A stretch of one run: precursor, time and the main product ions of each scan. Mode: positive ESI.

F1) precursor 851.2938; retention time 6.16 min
- Peak: 816.2133 / 0.866
- Peak: 504.1083 / 0.164
- Peak: 446.1198 / 0.500
- Peak: 445.1195 / 0.397
- Peak: 430.0888 / 0.356
- Peak: 429.0874 / 0.319
- Peak: 372.1006 / 0.666
- Peak: 371.1009 / 0.788
- Peak: 356.0702 / 0.835
- Peak: 355.0696 / 1.000
- Peak: 342.0180 / 0.185
- Peak: 341.0179 / 0.260
- Peak: 282.0521 / 0.151
- Peak: 281.0502 / 0.257

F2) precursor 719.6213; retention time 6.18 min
- Peak: 717.3050 / 0.030
- Peak: 701.5859 / 0.060
- Peak: 186.0775 / 0.148
- Peak: 185.0762 / 0.367
- Peak: 184.0732 / 1.000
- Peak: 124.9998 / 0.022

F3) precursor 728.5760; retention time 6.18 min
- Peak: 728.5742 / 0.254
- Peak: 718.6184 / 0.010
- Peak: 718.6016 / 0.011
- Peak: 718.5771 / 0.030
- Peak: 717.5873 / 1.000
- Peak: 699.0536 / 0.012
- Peak: 680.5461 / 0.012
- Peak: 680.5225 / 0.072
- Peak: 680.4929 / 0.191
- Peak: 556.5172 / 0.113
- Peak: 534.5184 / 0.022
- Peak: 294.2823 / 0.015
- Peak: 184.0737 / 0.216

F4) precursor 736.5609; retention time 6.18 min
- Peak: 736.5644 / 1.000
- Peak: 734.2114 / 0.006
- Peak: 707.5245 / 0.022
- Peak: 707.0187 / 0.053
- Peak: 696.4875 / 0.009
- Peak: 696.4531 / 0.012
- Peak: 535.5350 / 0.010
- Peak: 534.5216 / 0.060
- Peak: 517.5417 / 0.007
- Peak: 516.5129 / 0.048
- Peak: 469.8017 / 0.008
- Peak: 440.2579 / 0.007
- Peak: 294.2791 / 0.011
- Peak: 264.2682 / 0.006

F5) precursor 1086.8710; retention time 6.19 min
- Peak: 1086.8700 / 0.946
- Peak: 820.1003 / 0.021
- Peak: 741.5782 / 0.047
- Peak: 740.6081 / 0.020
- Peak: 740.5772 / 0.060
- Peak: 739.5684 / 0.747
- Peak: 728.5848 / 0.020
- Peak: 718.6144 / 0.020
- Peak: 718.5864 / 0.123
- Peak: 717.5896 / 1.000
- Peak: 680.5016 / 0.072
- Peak: 680.4727 / 0.038
- Peak: 556.5087 / 0.034
- Peak: 184.0698 / 0.162

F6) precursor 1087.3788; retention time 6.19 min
- Peak: 1087.3679 / 1.000
- Peak: 1025.4683 / 0.014
- Peak: 740.5850 / 0.236
- Peak: 739.6298 / 0.011
- Peak: 739.5701 / 0.353
- Peak: 729.0757 / 0.026
- Peak: 718.6136 / 0.102
- Peak: 718.5807 / 0.248
- Peak: 717.5926 / 0.790
- Peak: 681.4897 / 0.050
- Peak: 680.4862 / 0.050
- Peak: 557.5071 / 0.020
- Peak: 185.0740 / 0.011
- Peak: 184.0724 / 0.080

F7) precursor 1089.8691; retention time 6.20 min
- Peak: 1089.8765 / 1.000
- Peak: 741.5936 / 0.015
- Peak: 740.5831 / 0.143
- Peak: 739.5653 / 0.755
- Peak: 724.6433 / 0.009
- Peak: 723.5950 / 0.176
- Peak: 722.6101 / 0.015
- Peak: 719.6053 / 0.009
- Peak: 681.5068 / 0.009
- Peak: 680.4984 / 0.123
- Peak: 664.5427 / 0.015
- Peak: 664.5083 / 0.027
- Peak: 556.5072 / 0.056
- Peak: 540.5305 / 0.033

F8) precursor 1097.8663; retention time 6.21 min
- Peak: 1097.8593 / 0.711
- Peak: 740.5751 / 0.136
- Peak: 739.5727 / 1.000
- Peak: 681.5022 / 0.021
- Peak: 680.5049 / 0.139
- Peak: 556.5070 / 0.054

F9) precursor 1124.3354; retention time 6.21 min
- Peak: 1124.3413 / 1.000
- Peak: 765.5393 / 0.026
- Peak: 740.5908 / 0.017
- Peak: 740.5532 / 0.059
- Peak: 739.5938 / 0.214
- Peak: 739.5656 / 0.445
- Peak: 724.6034 / 0.017
- Peak: 718.5826 / 0.017
- Peak: 717.6001 / 0.025
- Peak: 717.5652 / 0.033
- Peak: 681.5034 / 0.040
- Peak: 680.5403 / 0.027
- Peak: 680.5058 / 0.062
- Peak: 184.0706 / 0.017

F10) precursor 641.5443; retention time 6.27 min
- Peak: 641.5409 / 1.000
- Peak: 59.0612 / 0.092

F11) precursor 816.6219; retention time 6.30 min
- Peak: 758.5751 / 1.000
- Peak: 184.0739 / 0.104

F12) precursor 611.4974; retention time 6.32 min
- Peak: 602.8826 / 0.018
- Peak: 594.4723 / 0.217
- Peak: 555.3279 / 0.090
- Peak: 555.2977 / 0.523
- Peak: 499.2471 / 1.000
- Peak: 443.1874 / 0.034
- Peak: 443.1676 / 0.092
- Peak: 400.9769 / 0.015
- Peak: 356.0824 / 0.072
- Peak: 356.0525 / 0.052
- Peak: 355.0784 / 0.075
- Peak: 281.0489 / 0.043
- Peak: 207.0863 / 0.031
- Peak: 59.0638 / 0.077

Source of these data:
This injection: method: reversed-phase LC-MS QTOF positive mode; material: lipid standards; run type: standard
Project: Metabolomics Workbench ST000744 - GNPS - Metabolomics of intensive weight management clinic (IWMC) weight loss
